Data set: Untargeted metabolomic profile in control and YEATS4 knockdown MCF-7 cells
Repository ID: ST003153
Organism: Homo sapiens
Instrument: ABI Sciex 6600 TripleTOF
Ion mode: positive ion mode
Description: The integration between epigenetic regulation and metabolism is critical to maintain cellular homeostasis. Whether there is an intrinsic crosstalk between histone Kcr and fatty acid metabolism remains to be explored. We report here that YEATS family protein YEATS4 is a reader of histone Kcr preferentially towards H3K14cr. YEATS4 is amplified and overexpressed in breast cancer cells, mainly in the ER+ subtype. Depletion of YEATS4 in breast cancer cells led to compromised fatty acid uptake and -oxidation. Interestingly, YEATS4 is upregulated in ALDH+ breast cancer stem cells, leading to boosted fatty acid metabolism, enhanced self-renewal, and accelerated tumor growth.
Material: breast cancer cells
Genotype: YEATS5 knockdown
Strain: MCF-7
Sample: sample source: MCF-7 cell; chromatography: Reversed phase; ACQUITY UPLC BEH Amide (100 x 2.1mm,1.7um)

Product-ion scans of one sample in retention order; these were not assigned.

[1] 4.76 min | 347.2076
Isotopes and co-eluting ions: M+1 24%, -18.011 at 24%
56.9620: 3
74.0642: 3
83.0591: 3
83.9130: 3
84.0482: 3
85.0264: 3
86.0989: 100
87.0600: 5
98.9818: 3
108.0419: 3
110.0717: 3
115.0529: 8
116.9875: 3
120.0705: 3
130.0467: 3
143.1252: 8
156.0848: 3
170.0620: 3
173.0587: 5
174.0233: 3
176.9518: 5
182.1890: 3
215.1562: 5
226.1043: 5
230.0797: 5
232.1157: 5
270.0990: 5
287.1324: 5

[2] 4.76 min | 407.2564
60.0817: 4
85.0303: 10
145.0534: 6
204.1303: 100

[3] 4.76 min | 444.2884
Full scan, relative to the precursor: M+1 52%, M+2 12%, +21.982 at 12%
60.0817: 3
85.0277: 5
145.0534: 6
204.1303: 100
241.1650: 12
403.0661: 2

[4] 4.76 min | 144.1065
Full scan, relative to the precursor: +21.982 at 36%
42.9853: 5
46.0320: 5
53.0426: 5
54.8937: 5
56.9662: 5
58.0683: 12
58.9800: 12
60.0806: 5
60.9475: 6
62.0463: 5
65.0304: 5
70.0690: 5
72.0844: 5
75.9470: 6
77.0052: 5
83.0706: 5
84.0856: 100
85.0381: 5
88.0067: 5
90.9901: 5
93.9714: 5
97.0492: 5
98.0027: 5
99.9686: 5
102.9725: 12
105.9313: 5
110.0260: 5
129.0805: 6

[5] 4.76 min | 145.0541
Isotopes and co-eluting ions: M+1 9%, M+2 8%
40.9425: 21
41.9468: 21
49.0393: 25
49.9449: 21
50.8979: 21
55.0052: 21
56.0408: 25
57.0352: 21
59.0102: 21
60.0806: 21
60.9607: 21
62.9272: 100
64.9273: 21
65.0950: 21
67.0196: 21
68.0370: 21
70.0620: 21
71.0690: 21
72.0880: 21
74.0170: 21
75.8809: 21
80.9554: 21
84.0805: 25
85.0303: 75
85.9099: 21
93.1015: 21
104.0965: 25
131.9609: 50

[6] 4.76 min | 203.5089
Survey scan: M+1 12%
60.0827: 4
85.0316: 100

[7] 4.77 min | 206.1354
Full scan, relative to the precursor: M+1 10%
43.0194: 3
57.0341: 3
60.0827: 12
82.9989: 3
85.0303: 100
86.0350: 31
87.0351: 57
144.1070: 2

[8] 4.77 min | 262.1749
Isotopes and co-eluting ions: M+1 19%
59.0512: 6
60.0806: 6
85.0303: 100
144.1070: 3
145.0517: 4
262.1734: 4

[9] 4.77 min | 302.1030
53.0313: 7
57.0713: 7
58.0651: 7
59.0502: 7
60.0806: 7
69.0551: 3
75.0300: 3
84.0817: 3
85.0316: 60
98.9776: 100
100.1190: 7
114.0121: 3
125.8359: 3
132.9718: 3
140.9878: 3
144.0143: 7
147.9912: 17
160.9969: 7
162.0274: 7
172.9497: 25
174.0270: 13
176.0444: 7
183.0018: 52
202.0235: 10
206.0262: 10
220.0362: 36
243.0237: 7
262.1780: 10

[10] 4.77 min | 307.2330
104.1094: 100

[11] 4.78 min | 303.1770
86.0988: 100
87.0560: 6
98.9776: 5
115.0529: 8
127.0416: 18
143.1234: 11
171.1192: 2
189.1360: 3

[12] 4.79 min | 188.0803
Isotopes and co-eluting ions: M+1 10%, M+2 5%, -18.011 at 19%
53.0405: 3
54.0339: 5
55.0562: 5
56.9651: 3
58.0661: 5
58.9972: 11
60.0827: 3
65.0417: 12
68.0509: 3
72.0820: 13
79.0560: 3
81.9981: 3
83.0501: 3
85.0147: 7
87.0311: 5
95.0644: 7
96.0687: 7
99.0279: 35
100.0796: 5
106.0672: 8
107.0756: 20
118.0707: 7
138.0430: 5
139.0504: 81
140.0565: 40
146.9228: 5
152.0586: 34
170.0711: 100

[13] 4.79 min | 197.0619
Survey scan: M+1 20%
40.0375: 14
55.0510: 14
55.9808: 28
56.9662: 100
58.0629: 14
68.9512: 14
69.0691: 28
70.0725: 14
70.9588: 28
71.9400: 14
72.0474: 14
72.9412: 28
81.9816: 14
82.9822: 14
84.0160: 14
96.9481: 28
98.9804: 28
107.0741: 28
111.0173: 28
111.9878: 28
114.9519: 43
139.0504: 28
142.9587: 86
143.0730: 28
151.0914: 43
152.9281: 28
180.0743: 28
191.8496: 28

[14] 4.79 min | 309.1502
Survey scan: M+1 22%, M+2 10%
81.0452: 3
122.0745: 49
140.0565: 4
170.0692: 100
188.0821: 39

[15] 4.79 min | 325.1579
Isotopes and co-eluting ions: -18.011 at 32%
81.0452: 4
122.0745: 54
140.0598: 3
149.0222: 3
160.0193: 3
170.0674: 100
172.0507: 7
188.0802: 39
198.9827: 5
204.0760: 5
208.0786: 3
222.1341: 7
268.1484: 5
280.2159: 3
325.1593: 11

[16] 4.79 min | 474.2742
70.0655: 46
116.0741: 61
143.1251: 30
155.0890: 30
161.0931: 15
164.9961: 15
165.8040: 15
167.1404: 15
168.9202: 15
169.0755: 15
171.0824: 76
182.0789: 15
185.1353: 15
185.8128: 15
189.0973: 30
193.9283: 15
203.1115: 100
204.0740: 15
209.1159: 15
213.1468: 15
220.0007: 15
254.1506: 46
272.1584: 30
286.1852: 76
325.1542: 30
329.0839: 30
341.1909: 61
456.2658: 30

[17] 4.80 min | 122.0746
41.0379: 29
42.0360: 67
43.0295: 29
43.9992: 29
45.0353: 67
45.9310: 29
46.8999: 29
48.9409: 33
50.0015: 29
53.9007: 33
54.0442: 33
56.0503: 100
56.9291: 29
57.0352: 33
58.0661: 67
59.0739: 33
60.0751: 33
61.0177: 33
66.0121: 67
77.0409: 100
78.0322: 33
79.0572: 33
80.0550: 33
87.9816: 29
95.0548: 33
104.0936: 33
105.0666: 33
108.8908: 33

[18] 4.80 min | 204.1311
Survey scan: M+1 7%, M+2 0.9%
60.0827: 5
85.0315: 100

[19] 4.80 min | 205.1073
57.0352: 2
60.0816: 8
61.0847: 3
85.0315: 100
86.0336: 55
100.0233: 6

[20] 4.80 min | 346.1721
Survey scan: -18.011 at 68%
56.0513: 5
57.0341: 5
60.0827: 8
70.0667: 14
74.0617: 22
84.0482: 5
85.0328: 92
86.0349: 100
98.0597: 5
98.9873: 22
100.0304: 8
116.0726: 29
118.0921: 5
130.0835: 3
136.0457: 8
145.1075: 8
156.9709: 5
173.1012: 5
188.0108: 14
198.9807: 5
211.0734: 8
214.9706: 5
217.1272: 5
224.1158: 5
261.1072: 5
268.1438: 14
305.0913: 8
310.1566: 8

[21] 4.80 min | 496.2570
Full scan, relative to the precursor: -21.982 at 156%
129.1060: 5
142.9469: 5
153.1350: 5
164.1667: 5
166.0937: 5
169.8878: 5
188.0051: 5
205.0751: 5
216.7691: 5
224.1074: 5
225.0825: 5
231.2343: 5
246.9389: 5
260.1452: 5
267.0518: 5
268.1438: 5
274.0931: 5
275.2531: 5
302.1698: 10
314.0447: 10
354.9873: 10
376.0720: 10
381.1939: 10
399.1985: 15
452.2162: 10
466.2502: 10
478.2248: 10
496.2631: 100

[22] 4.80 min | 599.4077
47.0589: 10
81.0477: 10
94.8781: 10
103.0338: 10
125.9620: 10
136.0982: 10
192.0190: 10
193.0974: 10
202.0953: 10
218.0373: 10
226.0598: 10
227.0646: 10
230.8177: 10
247.1532: 10
253.1300: 10
257.0423: 10
257.9128: 10
265.2223: 10
265.7512: 10
302.1796: 10
319.1408: 10
342.6956: 10
361.3947: 10
370.0730: 10
373.2755: 10
379.0512: 20
496.2475: 20
599.4163: 100

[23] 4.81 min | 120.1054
43.0203: 9
55.0563: 4
58.0672: 100
59.0750: 52
60.0838: 18
72.0820: 3
77.0410: 10
91.0571: 3
102.0945: 76
103.0596: 12
120.1074: 5

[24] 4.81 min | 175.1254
43.0323: 5
56.0514: 7
60.0577: 11
70.0655: 100
71.0489: 4
72.0832: 5
76.0402: 17
84.0843: 4
86.0102: 4
98.0611: 4
100.0431: 4
116.0742: 4
130.1060: 4

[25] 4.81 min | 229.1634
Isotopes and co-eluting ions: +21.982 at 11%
56.9673: 22
60.0828: 11
68.0487: 11
69.0715: 22
70.0643: 100
71.0536: 11
71.9508: 11
79.9797: 11
82.0007: 22
86.0989: 55
86.9669: 11
93.9987: 11
95.9779: 11
100.0403: 11
100.8657: 11
103.9331: 22
114.0572: 22
116.0757: 92
124.0796: 22
126.0599: 11
139.9901: 11
142.0897: 86
144.0210: 11
146.9263: 22
159.0715: 11
170.0840: 11
183.1026: 22
229.1619: 79

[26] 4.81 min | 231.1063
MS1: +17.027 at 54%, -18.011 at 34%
44.0552: 3
56.0492: 4
70.0655: 100
94.8960: 3
98.9776: 4
99.9784: 4
113.0717: 4
114.0602: 8
116.0742: 100
134.0924: 4
137.1216: 3
139.0389: 4
140.1098: 3
143.8642: 3
144.0969: 8
146.9246: 8
147.0456: 3
153.8350: 3
153.9396: 3
154.9369: 3
161.0255: 3
164.0966: 3
169.0628: 4
180.0386: 4
181.9463: 4
185.1124: 4
213.9993: 8
229.1619: 12

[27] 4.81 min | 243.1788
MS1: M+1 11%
58.0662: 8
70.0632: 4
72.0832: 6
84.0895: 4
98.9776: 10
100.9758: 6
112.0518: 4
116.1106: 6
128.1068: 4
197.1711: 100
243.1793: 54

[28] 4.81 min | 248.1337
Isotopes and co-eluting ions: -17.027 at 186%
56.9652: 27
69.0318: 9
70.0667: 88
82.0007: 27
84.0495: 9
85.0303: 9
85.9894: 9
91.0585: 18
96.0440: 9
98.9776: 27
100.0473: 9
102.9526: 9
103.9374: 9
112.0072: 9
113.0717: 100
114.0572: 45
115.0876: 18
116.0757: 9
118.9566: 9
133.9671: 9
136.0688: 9
137.0607: 9
141.9791: 9
146.9263: 9
159.0839: 18
159.9750: 9
197.1730: 36
243.1727: 27

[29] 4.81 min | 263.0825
43.0102: 9
60.0817: 18
70.0690: 9
85.0303: 100
86.0311: 35
102.9697: 9
114.0647: 9
114.9474: 18
137.0772: 9
142.0394: 9
143.0243: 18
145.0534: 9
146.0350: 9
162.9393: 8
163.1277: 9
163.9724: 18
167.9555: 8
169.0519: 8
169.8055: 8
174.0085: 8
174.1309: 8
174.9943: 9
176.0444: 8
176.9537: 8
177.1388: 8
181.0923: 9
182.1947: 8
185.1258: 8

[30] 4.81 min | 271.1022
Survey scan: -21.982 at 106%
56.9641: 12
70.0655: 24
72.9569: 6
81.9982: 6
83.9787: 6
85.0316: 6
98.9762: 100
108.0157: 6
112.9253: 6
121.0488: 6
128.0432: 12
134.0680: 18
136.0179: 12
140.0400: 12
150.0620: 6
152.0761: 18
153.0273: 6
154.0233: 24
156.0374: 12
165.0720: 6
170.0510: 6
175.0966: 6
176.1004: 18
181.1112: 6
188.0784: 6
189.1631: 6
205.9960: 6
237.0946: 12

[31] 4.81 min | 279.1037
41.0415: 2
56.9641: 2
57.0692: 14
59.0502: 2
98.9790: 7
121.0333: 3
126.0220: 2
149.0291: 100
156.0374: 5
159.0024: 3
174.0474: 2
194.0184: 2
201.0519: 20
279.1045: 17

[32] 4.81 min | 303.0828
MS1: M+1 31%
57.0724: 7
70.0655: 10
73.0289: 3
82.0032: 3
85.0368: 3
86.0976: 30
87.0587: 3
98.9762: 3
102.9512: 7
110.0658: 3
113.0269: 3
115.0574: 3
116.0772: 3
127.0417: 100
136.0179: 3
142.0009: 3
143.1201: 3
149.0257: 14
151.0103: 3
154.0216: 3
155.9935: 7
158.9971: 3
174.0437: 3
182.0335: 3
188.0187: 7
201.0599: 10
230.8905: 7
279.1068: 7

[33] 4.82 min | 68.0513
41.0415: 100
42.0397: 33
44.0692: 29
45.4930: 33
47.9782: 29
50.0135: 29
54.1145: 29
54.3691: 29
54.9156: 29
55.2452: 29
55.4093: 29
55.9094: 29
57.5298: 29
57.9185: 29
58.9088: 29
59.9695: 29
60.1939: 29
61.9633: 29
62.0806: 29
62.2402: 29
62.3544: 29
63.9088: 29
64.4390: 29
65.1971: 29
65.3822: 29
65.5881: 29
66.1412: 29
68.0521: 100

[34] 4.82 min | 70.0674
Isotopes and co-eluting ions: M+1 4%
41.0388: 8
42.0342: 2
43.0544: 14
44.0514: 2
53.0406: 2
68.0521: 6
70.0667: 100

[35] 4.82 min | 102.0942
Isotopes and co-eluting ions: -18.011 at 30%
40.0589: 3
41.0406: 9
42.0388: 3
43.0544: 6
44.0514: 3
44.9807: 3
46.9962: 6
49.0353: 3
50.0145: 3
52.9628: 3
54.0008: 3
55.0740: 3
56.0524: 6
58.0651: 100
59.0750: 28
60.0468: 3
60.9607: 3
64.0178: 3
68.0382: 3
70.0667: 16
71.0287: 3
72.0462: 6
74.0182: 3
75.9569: 3
82.1178: 3
83.8950: 3
87.0679: 3
102.0917: 6

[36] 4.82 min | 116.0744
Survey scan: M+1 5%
70.0679: 100

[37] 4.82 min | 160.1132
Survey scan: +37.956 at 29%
70.0667: 100

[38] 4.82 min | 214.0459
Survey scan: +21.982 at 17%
54.9854: 5
56.9662: 12
70.0667: 44
71.9580: 5
72.9629: 5
84.9616: 6
98.9776: 100
106.0007: 6
107.0538: 3
112.9283: 3
124.0107: 3
136.0098: 8
152.0102: 3
154.0198: 5
154.9369: 3
172.0342: 3

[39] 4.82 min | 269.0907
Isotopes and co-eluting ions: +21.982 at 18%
56.9652: 22
70.0655: 60
72.9653: 5
84.0302: 5
84.9603: 5
98.9804: 34
105.9978: 16
110.0746: 11
136.0114: 85
137.0492: 11
138.0266: 11
150.0310: 5
152.0067: 16
154.0233: 100
156.0848: 5
163.0326: 5
170.0199: 11
172.0416: 11
176.0519: 5
176.1656: 5
176.8023: 5
192.9276: 5
207.0866: 5
209.9806: 11
221.0401: 5
223.0736: 11
223.9624: 11
251.0862: 11

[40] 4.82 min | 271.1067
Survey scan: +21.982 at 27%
56.9673: 23
70.0655: 31
72.9593: 31
78.9848: 8
82.9835: 8
84.9603: 16
86.1002: 16
98.9734: 44
106.0007: 16
110.0289: 16
112.0474: 8
123.0532: 8
124.0060: 8
126.0220: 8
134.0712: 8
136.0098: 31
137.0081: 8
138.0299: 8
139.0174: 8
149.0686: 8
152.0813: 16
152.9960: 8
154.0251: 100
156.0374: 62
163.0882: 8
211.9934: 16
219.0804: 16
223.0841: 16

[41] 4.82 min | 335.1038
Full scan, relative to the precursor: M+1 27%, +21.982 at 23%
56.9673: 13
70.0667: 27
98.9762: 27
107.8784: 13
116.0818: 13
128.9353: 13
132.9961: 13
136.0130: 13
147.0115: 27
147.9895: 54
154.0268: 27
163.0003: 13
165.9670: 13
172.0139: 13
176.0444: 13
179.9801: 13
181.9709: 13
192.0424: 27
202.0255: 27
203.2218: 13
204.0280: 13
206.0262: 13
220.0362: 100
235.9189: 13
238.0390: 13
247.8542: 13
251.7703: 13
275.0924: 27

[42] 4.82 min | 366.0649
70.0667: 26
71.9866: 3
110.0732: 7
116.0742: 100
120.0689: 3
145.0314: 3
147.9536: 3
156.0795: 3
209.9826: 3
220.0404: 7
226.1043: 3
237.8353: 3
238.0434: 3
240.0903: 3
243.1464: 3
245.9639: 3
246.3079: 3
248.0955: 3
248.9507: 3
251.7681: 3
254.1105: 3
262.0483: 3
280.0867: 3
294.0969: 3
311.6957: 3
325.0632: 3
335.1128: 3
337.1225: 3

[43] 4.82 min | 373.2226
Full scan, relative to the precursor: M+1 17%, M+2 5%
60.0490: 4
70.0667: 86
76.0831: 2
86.1002: 26
106.0543: 2
123.0454: 2
127.0908: 21
143.1201: 25
144.1121: 2
147.1172: 2
155.0856: 100
159.8719: 2
160.0354: 8
171.1193: 10
183.1501: 2
197.1375: 2
201.1057: 2
219.1366: 8
223.1597: 4
227.9784: 2
231.9552: 2
240.1796: 10
241.1694: 4
258.1544: 8
268.1808: 6
272.1006: 4
286.1854: 8
373.2269: 10

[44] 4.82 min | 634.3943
70.0679: 11
86.1028: 4
127.0860: 4
155.0891: 8
160.0372: 8
185.1163: 4
190.0591: 4
190.8136: 4
191.1923: 4
211.9872: 4
228.1397: 4
268.1670: 4
315.1915: 4
336.1478: 4
371.0120: 4
373.2214: 4
404.4612: 4
471.4938: 3
476.1253: 4
476.9260: 3
485.7379: 3
486.3018: 3
490.0497: 4
516.8890: 4
519.1985: 4
598.0549: 8
632.3694: 4
634.3961: 100

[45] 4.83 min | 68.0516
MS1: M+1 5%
41.0397: 100
42.0342: 21
44.9006: 21
48.0542: 21
50.9250: 21
51.9824: 21
53.6255: 21
53.8666: 21
54.6139: 21
55.7193: 21
56.0145: 21
57.4381: 21
58.2741: 21
59.1398: 21
59.2436: 21
59.3627: 21
59.7933: 21
60.7852: 21
61.8604: 21
62.5165: 21
63.6652: 21
63.9941: 21
64.4277: 21
64.9171: 21
68.0532: 100

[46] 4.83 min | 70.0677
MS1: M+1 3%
41.0406: 11
42.0360: 4
43.0553: 15
44.0496: 2
53.0405: 3
54.0101: 1
68.0521: 13
70.0667: 100

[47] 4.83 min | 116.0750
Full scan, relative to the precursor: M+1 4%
43.0553: 3
68.0509: 2
70.0702: 100

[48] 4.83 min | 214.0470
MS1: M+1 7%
68.0509: 2
70.0678: 100
98.9776: 9

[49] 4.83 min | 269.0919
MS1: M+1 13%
56.9683: 16
70.0667: 59
72.9628: 11
84.9629: 7
98.9790: 22
105.9978: 20
108.0068: 2
109.9640: 2
110.0775: 9
116.0757: 5
124.0560: 2
126.0283: 5
136.0130: 75
137.0491: 2
138.0298: 7
152.0067: 19
153.0185: 2
154.0215: 100
156.0408: 2
162.0095: 2
163.0289: 2
172.0341: 11
200.0268: 7
207.9672: 5
209.9805: 5
223.0840: 11
251.0816: 7
269.0882: 23

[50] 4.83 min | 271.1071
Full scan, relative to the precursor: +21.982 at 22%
56.9673: 54
70.0655: 90
72.0820: 14
72.9616: 27
81.9981: 14
83.9799: 14
84.9603: 14
93.9945: 14
98.9776: 41
105.9992: 27
110.0303: 14
116.0757: 14
124.0404: 14
126.0393: 14
130.0755: 14
136.0080: 68
138.0314: 14
139.0090: 14
140.0432: 14
152.0084: 54
153.0116: 14
154.0180: 100
156.0408: 96
158.0503: 14
170.0601: 14
172.0341: 27
174.0510: 14
235.1078: 27

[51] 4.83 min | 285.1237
56.9704: 33
70.0643: 100
72.9688: 33
75.9838: 33
87.0783: 33
98.9762: 33
114.9624: 33
133.0560: 33
136.0080: 33
140.1247: 33
152.0136: 33
153.0585: 33
154.0180: 33
155.9917: 33
165.1604: 33
170.0656: 33
196.1973: 29
197.9591: 29
198.0698: 33
198.9867: 29
199.8738: 29
211.1143: 33
239.1047: 33
240.0684: 33
246.8926: 33
256.7922: 33
258.0504: 33
267.0955: 33
